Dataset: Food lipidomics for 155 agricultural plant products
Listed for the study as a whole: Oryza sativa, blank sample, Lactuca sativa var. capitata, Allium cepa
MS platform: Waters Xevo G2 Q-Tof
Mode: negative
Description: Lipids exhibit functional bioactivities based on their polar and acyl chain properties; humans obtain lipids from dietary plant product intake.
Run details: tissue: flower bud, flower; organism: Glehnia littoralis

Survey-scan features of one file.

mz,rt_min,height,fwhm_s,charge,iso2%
257.8171,2.53,5.1e2,2,-,-
577.3782,2.54,3.0e2,2,-,-
652.4170,2.54,2.4e2,2,-,-
318.7132,2.54,2.1e2,3,-,-
144.9252,2.55,3.3e2,2,-,-
320.7117,2.55,7.5e2,4,-,-
577.3710,2.56,3.1e2,2,-,-
160.8417,2.57,3.7e2,6,-,-
107.0265,2.58,2.8e2,1,-,-
191.0206,2.58,2.2e2,2,-,-
634.4246,2.58,2.2e2,2,-,-
671.4698,2.58,3.6e2,2,-,-
322.7113,2.59,4.0e2,3,-,-
261.8897,2.59,3.4e2,4,-,-
144.9211,2.59,2.6e2,2,-,-
255.8229,2.59,6.3e2,6,-,-
694.4532,2.59,4.2e2,1,-,-
324.7119,2.59,2.2e2,2,-,-
210.9488,2.61,2.6e2,2,-,-
263.8891,2.62,4.0e2,1,-,-
121.0415,2.62,2.9e2,6,-,-
162.8356,2.63,3.3e2,2,-,-
99.9253,2.63,2.0e2,3,-,-
339.9212,2.63,2.7e2,2,-,-
167.8789,2.63,2.7e2,2,-,-
785.4825,2.63,2.3e2,2,-,-
144.8832,2.63,3.6e2,6,-,-
159.9780,2.64,4.2e2,2,-,-
200.8602,2.64,4.0e2,1,-,-
150.0640,2.64,2.8e2,2,-,-
784.4871,2.64,4.4e2,3,-,-
134.8953,2.65,4.2e2,3,-,-
221.8447,2.66,8.8e2,3,-,-
187.8653,2.66,4.7e2,2,-,-
107.0259,2.66,5.3e2,2,-,-
109.0460,2.66,4.7e2,2,-,-
255.8245,2.67,7.1e2,3,-,-
160.8418,2.67,6.8e2,1,-,-
261.7760,2.67,4.6e2,2,-,-
222.8463,2.67,3.6e2,2,-,-
398.1330,2.67,5.0e2,2,-,-
442.0612,2.67,3.2e2,2,-,-
440.0709,2.67,2.5e2,3,-,-
380.1660,2.68,4.1e2,2,1,-
144.9203,2.68,3.7e2,4,-,-
189.8640,2.68,2.5e2,1,-,-
408.1665,2.69,4.1e2,3,-,-
146.8770,2.69,3.3e2,2,-,-
142.8842,2.69,2.4e2,2,-,-
322.7134,2.69,5.0e2,3,-,-
200.8571,2.69,2.8e2,2,-,-
144.0515,2.70,5.3e2,2,-,-
182.8331,2.70,5.1e2,1,-,-
320.7154,2.70,5.0e2,3,-,-
160.8412,2.70,3.8e2,3,-,-
997.5680,2.70,3.5e2,4,-,-
116.9261,2.70,3.4e2,3,-,-
159.9732,2.70,2.5e2,2,-,-
101.9343,2.71,3.5e2,2,-,-
671.4638,2.71,2.3e2,3,-,-
137.0105,2.71,2.1e2,3,-,-
299.8636,2.71,2.1e2,4,-,-
148.0537,2.72,4.8e2,2,-,-
191.0175,2.72,3.0e2,1,-,-
162.8422,2.72,5.8e2,2,-,-
134.0354,2.72,2.9e2,2,-,-
142.8804,2.73,4.8e2,2,-,-
243.8977,2.74,2.5e2,3,-,-
144.9213,2.75,2.5e2,2,-,-
130.0398,2.75,2.2e2,3,-,-
200.8588,2.76,3.3e2,2,-,-
223.8436,2.76,3.5e2,3,-,-
465.2940,2.76,3.1e2,2,-,-
322.7156,2.77,4.4e2,2,-,-
110.0418,2.77,2.2e2,3,-,-
557.1119,2.77,2.2e2,2,-,-
261.7750,2.77,5.8e2,1,-,-
144.9255,2.77,4.0e2,2,-,-
144.8797,2.77,3.5e2,3,-,-
808.4928,2.77,3.5e2,2,-,-
297.8673,2.78,6.1e2,2,-,-
499.3654,2.78,2.0e2,3,-,-
159.9728,2.78,2.0e2,2,-,-
201.8034,2.79,4.2e2,2,-,-
159.9777,2.79,3.0e2,4,-,-
807.5086,2.79,3.0e2,2,-,-
324.7148,2.79,2.7e2,1,-,-
189.8613,2.79,2.2e2,2,-,-
760.4688,2.80,6.9e2,3,-,-
191.0202,2.80,3.1e2,4,-,-
319.7673,2.80,2.7e2,2,-,-
134.8910,2.80,2.1e2,2,-,-
327.2242,2.80,8.4e2,2,-,-
255.8226,2.80,7.4e2,3,-,-
263.8941,2.80,3.3e2,2,-,-
261.8859,2.81,3.0e2,2,-,-
136.0500,2.81,2.7e2,2,-,-
144.9227,2.81,2.0e2,2,-,-
106.0407,2.81,2.9e2,3,-,-
132.8692,2.82,3.0e2,2,-,-
303.9373,2.82,2.2e2,3,-,-
115.9205,2.82,4.3e2,1,-,-
299.8659,2.82,3.3e2,2,-,-
162.8339,2.82,2.0e2,2,-,-
180.8406,2.83,8.6e2,3,-,-
182.8323,2.83,2.1e2,1,-,-
101.9336,2.83,2.6e2,8,-,-
121.0395,2.83,2.2e2,3,-,-
695.4641,2.84,2.3e2,3,-,-
144.9204,2.84,6.0e2,2,-,-
318.7184,2.84,2.2e2,2,-,-
107.0227,2.84,2.2e2,1,-,-
142.8798,2.85,6.9e2,2,-,-
324.7152,2.85,2.8e2,3,-,-
109.0408,2.85,7.9e2,5,-,-
225.7981,2.86,3.0e2,2,-,-
200.8577,2.86,2.4e2,3,-,-
223.8390,2.86,2.4e2,3,-,-
162.8399,2.87,2.7e2,2,-,-
159.9774,2.87,2.6e2,5,-,-
374.1290,2.88,3.6e2,3,-,-
144.8809,2.88,3.5e2,4,-,-
671.4641,2.89,2.5e2,3,-,-
355.1554,2.89,8.0e2,2,-,-
256.2353,2.89,4.6e2,2,-,-
225.8011,2.89,2.8e2,4,-,-
856.5440,2.89,2.1e2,1,-,-
356.1673,2.89,5.9e2,2,-,-
160.8443,2.90,4.9e2,3,-,-
162.8418,2.90,6.5e2,2,-,-
144.9223,2.90,4.6e2,3,-,-
168.9920,2.90,2.1e2,2,-,-
320.7117,2.91,4.4e2,4,-,-
130.0398,2.91,2.4e2,2,-,-
146.9673,2.91,3.8e2,2,-,-
116.9269,2.91,2.5e2,2,-,-
997.5813,2.91,2.0e2,1,-,-
866.5121,2.92,3.7e2,2,-,-
299.2054,2.92,2.9e2,3,-,-
121.0406,2.92,2.9e2,4,-,-
553.3134,2.92,2.4e2,2,-,-
671.4680,2.93,2.7e2,3,-,-
144.8841,2.93,4.3e2,3,-,-
191.0226,2.93,2.1e2,2,-,-
160.8406,2.94,4.5e2,4,-,-
849.5044,2.94,3.8e2,3,-,-
148.0550,2.94,3.2e2,2,-,-
142.8827,2.94,3.0e2,4,-,-
169.8735,2.94,2.3e2,2,-,-
850.5226,2.94,7.3e2,1,-,-
221.8462,2.95,9.0e2,3,-,-
856.5348,2.95,4.1e2,4,-,-
297.8683,2.95,2.5e2,3,-,-
134.8976,2.95,2.3e2,1,-,-
257.8212,2.96,5.8e2,4,-,-
851.5156,2.96,4.4e2,3,-,-
836.5187,2.96,3.9e2,2,-,-
605.4057,2.96,3.9e2,3,-,-
107.0246,2.96,2.4e2,2,-,-
109.0430,2.96,5.1e2,2,-,-
146.8774,2.96,3.8e2,1,-,-
324.7116,2.96,3.4e2,2,-,-
134.0362,2.96,3.2e2,3,-,-
144.9218,2.96,2.8e2,2,-,-
841.5232,2.97,2.2e2,3,-,-
835.5267,2.97,5.8e2,2,-,-
225.7992,2.97,2.3e2,2,-,-
324.7158,2.98,2.6e2,3,-,-
223.8404,2.98,2.5e2,5,-,-
806.5180,2.98,2.4e2,3,-,-
200.8606,2.99,5.2e2,2,-,-
101.9341,2.99,5.8e2,1,-,-
410.1696,2.99,3.4e2,2,-,-
299.2026,2.99,2.6e2,3,-,-
134.8938,2.99,2.5e2,2,-,-
199.8065,3.00,8.2e2,4,-,-
849.5236,3.00,6.5e2,2,-,-
162.8374,3.00,3.8e2,3,-,-
160.8432,3.00,5.8e2,1,-,-
671.4681,3.00,4.5e2,5,-,-
120.0560,3.00,2.3e2,2,-,-
180.8420,3.01,6.9e2,3,-,-
320.7185,3.01,4.9e2,3,-,-
695.4666,3.01,4.4e2,2,-,-
136.0520,3.01,3.0e2,2,-,-
144.9248,3.01,2.0e2,2,-,-
142.8815,3.01,4.1e2,3,-,-
109.0396,3.02,7.2e2,7,-,-
858.5426,3.02,4.2e2,4,-,-
116.9261,3.02,2.2e2,2,-,-
221.8438,3.02,7.8e2,3,-,-
257.8208,3.02,6.5e2,2,-,-
135.0536,3.02,2.2e2,3,-,-
148.0505,3.03,3.5e2,3,-,-
162.8402,3.04,3.2e2,2,-,-
410.1806,3.04,4.1e2,2,-,-
109.0370,3.05,8.0e2,2,-,-
221.8397,3.05,9.0e2,2,-,-
199.8044,3.05,6.8e2,3,-,-
605.4005,3.05,2.0e2,2,-,-
859.5630,3.06,6.5e2,2,-,-
261.8950,3.06,4.0e2,2,-,-
144.8822,3.08,3.9e2,3,-,-
200.8619,3.08,3.5e2,2,-,-
142.8836,3.08,2.6e2,4,-,-
134.8961,3.08,2.3e2,2,-,-
946.5866,3.08,6.8e2,2,-,-
860.5664,3.08,6.1e2,2,-,-
160.8424,3.08,5.0e2,3,-,-
328.2989,3.08,3.7e2,2,-,-
671.4626,3.08,3.0e2,2,-,-
328.2918,3.09,4.6e2,2,-,-
221.8432,3.09,8.7e2,3,-,-
144.9220,3.09,2.7e2,3,-,-
843.5537,3.10,4.6e2,5,-,-
849.5164,3.10,3.4e2,2,-,-
875.5505,3.10,2.1e2,3,-,-
695.4569,3.11,2.2e2,2,-,-
107.0244,3.11,5.1e2,3,-,-
119.0274,3.12,2.3e2,3,-,-
225.7979,3.12,2.3e2,2,-,-
261.8957,3.12,4.6e2,4,-,-
116.9288,3.12,2.4e2,3,-,-
255.8257,3.13,8.7e2,4,-,-
137.0093,3.13,2.7e2,3,-,-
816.5497,3.13,2.6e2,3,-,-
123.0573,3.13,2.2e2,3,-,-
842.5562,3.13,7.6e2,7,-,-
221.8460,3.13,7.3e2,3,-,-
121.0383,3.13,3.1e2,4,-,-
160.8389,3.13,4.0e2,1,-,-
770.5079,3.14,5.8e2,3,1,-
322.7139,3.14,2.9e2,3,-,-
832.5430,3.14,2.5e2,3,-,-
259.8180,3.14,2.3e2,2,-,-
144.8856,3.15,2.3e2,5,-,-
102.9321,3.15,2.1e2,2,-,-
671.4661,3.16,4.2e2,2,-,-
200.8604,3.16,2.6e2,3,-,-
263.8894,3.16,2.6e2,3,-,-
609.3975,3.16,8.5e2,3,1,-
770.4959,3.16,7.2e2,3,-,-
136.0513,3.18,2.6e2,1,-,-
195.8123,3.18,9.0e2,3,-,-
137.0369,3.18,4.7e2,1,-,-
160.8426,3.18,4.1e2,2,-,-
101.9312,3.18,3.8e2,2,-,-
106.0419,3.19,3.6e2,3,-,-
832.5229,3.19,2.6e2,2,-,-
320.7113,3.19,4.6e2,3,-,-
223.8384,3.19,3.2e2,2,-,-
257.8246,3.19,5.7e2,2,-,-
810.5083,3.20,5.3e2,3,-,-
854.4822,3.20,7.3e2,3,-,-
383.3497,3.20,5.3e2,1,-,-
122.0369,3.20,2.4e2,4,-,-
818.5376,3.21,5.9e2,1,-,-
148.0514,3.21,5.0e2,2,-,-
255.8250,3.21,4.1e2,3,-,-
816.5508,3.21,3.6e2,2,-,-
123.0565,3.21,3.3e2,4,-,-
257.8170,3.22,5.2e2,2,-,-
160.8430,3.22,3.7e2,5,-,-
811.5129,3.22,2.6e2,2,-,-
842.5630,3.23,5.0e2,3,-,-
318.7197,3.23,2.8e2,6,-,-
107.0244,3.23,2.1e2,5,-,-
221.8405,3.23,5.4e2,2,-,-
162.8404,3.23,4.6e2,2,-,-
819.5535,3.23,2.7e2,4,-,-
144.8813,3.24,5.0e2,4,-,-
299.8652,3.24,4.6e2,2,-,-
101.9369,3.24,4.3e2,2,-,-
519.4056,3.24,3.5e2,3,-,-
872.5586,3.24,4.4e2,3,-,-
136.0540,3.24,3.0e2,2,-,-
322.7139,3.25,4.0e2,2,-,-
836.5685,3.25,3.6e2,3,-,-
795.5504,3.25,3.0e2,2,-,-
299.8615,3.25,2.7e2,2,-,-
109.0396,3.25,7.9e2,12,-,-
943.5089,3.25,5.8e2,2,-,-
671.4683,3.25,4.8e2,3,-,-
257.8202,3.26,4.0e2,2,-,-
157.9325,3.26,2.2e2,1,-,-
970.5409,3.26,4.5e2,2,-,-
1067.5246,3.26,4.1e2,4,-,-
144.8786,3.26,3.0e2,3,-,-
971.5429,3.26,4.4e2,1,-,-
1005.4934,3.26,2.7e2,2,-,-
818.5537,3.27,4.8e2,3,-,-
795.5276,3.27,3.7e2,1,-,-
263.8894,3.27,3.4e2,3,-,-
841.5368,3.27,3.3e2,3,-,-
943.5253,3.27,5.3e2,3,-,-
221.8418,3.27,4.9e2,4,-,-
320.7186,3.27,4.3e2,5,-,-
134.8934,3.27,2.6e2,4,-,-
162.8433,3.27,2.5e2,4,-,-
159.9780,3.28,4.0e2,2,-,-
191.0210,3.28,3.7e2,6,-,-
860.5691,3.29,2.3e2,5,-,-
121.0409,3.29,2.0e2,4,-,-
842.5507,3.29,2.0e2,5,-,-
665.4169,3.30,4.3e2,2,-,-
747.4975,3.30,3.4e2,3,-,-
142.8823,3.30,3.4e2,3,-,-
116.9285,3.30,2.0e2,7,-,-
734.2484,3.31,3.0e2,3,-,-
637.4162,3.31,2.1e2,3,-,-
803.4939,3.32,6.8e2,3,-,-
283.2675,3.33,7.0e2,3,-,-
199.8047,3.33,6.5e2,5,-,-
929.4150,3.33,2.5e2,4,-,-
219.8450,3.34,9.0e2,5,-,-
603.4075,3.34,7.0e2,4,-,-
746.4960,3.34,5.2e2,6,-,-
604.4033,3.34,4.0e2,2,-,-
200.8608,3.34,2.9e2,2,-,-
127.0517,3.34,2.4e2,2,-,-
322.7143,3.35,3.7e2,2,-,-
456.4180,3.35,2.4e2,3,-,-
142.8828,3.36,4.4e2,8,-,-
101.9306,3.36,7.1e2,3,-,-
257.8188,3.36,6.3e2,4,-,-
142.0426,3.36,3.1e2,2,-,-
672.4653,3.36,2.4e2,3,-,-
841.5134,3.37,8.7e2,3,-,-
144.9211,3.38,4.2e2,3,-,-
121.0393,3.38,2.5e2,3,-,-
635.4480,3.39,4.9e2,4,-,-
1187.8511,3.39,2.3e2,3,-,-
341.3037,3.40,6.6e2,3,-,-
299.2028,3.40,4.4e2,11,-,-
805.4955,3.42,7.1e2,3,-,-
219.9502,3.42,2.4e2,5,-,-
820.5160,3.43,7.6e2,6,1,-
638.4263,3.43,7.5e2,6,-,-
820.5324,3.44,7.5e2,4,-,-
955.5659,3.44,6.2e2,3,-,-
736.2762,3.44,3.2e2,4,-,-
819.5170,3.44,3.1e2,3,-,-
816.5429,3.44,8.2e2,2,-,-
322.7179,3.44,5.1e2,2,-,-
148.0532,3.44,3.2e2,6,-,-
618.4809,3.45,3.1e2,2,-,-
341.3077,3.45,2.4e2,2,-,-
671.4658,3.45,6.1e2,2,-,-
732.4668,3.45,3.8e2,5,-,-
109.0411,3.46,6.3e2,12,-,-
121.0407,3.46,2.5e2,21,-,-
197.8079,3.47,8.9e2,5,-,-
320.7186,3.47,4.8e2,11,-,-
707.4684,3.47,4.0e2,4,-,-
257.8151,3.47,3.3e2,4,-,-
908.4806,3.47,3.2e2,5,-,-
199.8082,3.48,6.2e2,4,-,-
899.3552,3.48,3.0e2,4,-,-
902.3361,3.48,2.8e2,9,-,-
837.4827,3.48,2.4e2,4,-,-
299.2025,3.48,5.9e2,10,-,-
144.9234,3.48,3.2e2,4,-,-
907.4796,3.51,7.6e2,5,-,-
844.5160,3.57,5.7e2,11,-,-
123.0559,3.57,2.1e2,7,-,-
762.5126,3.59,3.3e2,5,-,-
839.5217,3.61,6.1e2,2,-,-
159.9779,3.61,5.6e2,7,-,-
671.4585,3.62,5.2e2,8,-,-
191.0174,3.62,3.4e2,14,-,-
180.8388,3.63,8.2e2,34,-,-
843.4145,3.63,5.7e2,3,-,-
764.5581,3.64,3.9e2,4,-,-
846.5412,3.67,5.9e2,12,-,-
324.7117,3.67,2.3e2,8,-,-
119.0237,3.70,4.3e2,8,-,-
1588.0390,3.74,3.6e2,12,-,-
901.5057,3.75,7.1e2,5,-,-
322.7152,3.75,3.0e2,38,-,-
109.0404,3.78,8.8e2,22,-,-
1461.0596,3.78,6.8e2,7,-,-
299.2021,3.78,6.7e2,15,-,-
857.5545,3.78,5.5e2,7,-,-
1485.9938,3.78,4.6e2,8,-,-
142.8829,3.81,5.8e2,17,-,-
786.5306,3.84,6.5e2,8,-,-
787.5397,3.84,5.5e2,5,-,-
831.5336,3.84,3.1e2,10,-,-
814.5132,3.87,4.9e2,12,-,-
772.5354,3.87,4.2e2,12,-,-
699.4899,3.87,3.7e2,9,-,-
771.5154,3.89,6.1e2,7,-,-
772.5092,3.89,5.6e2,10,-,-
999.6217,3.92,4.1e2,8,-,-
144.8808,3.92,3.8e2,25,-,-
753.5186,3.92,2.7e2,18,-,-
1437.0452,3.95,3.2e2,10,-,-
1478.0222,4.01,8.3e2,8,-,-
768.5551,4.01,5.0e2,8,-,-
846.5921,4.04,4.1e2,12,-,-
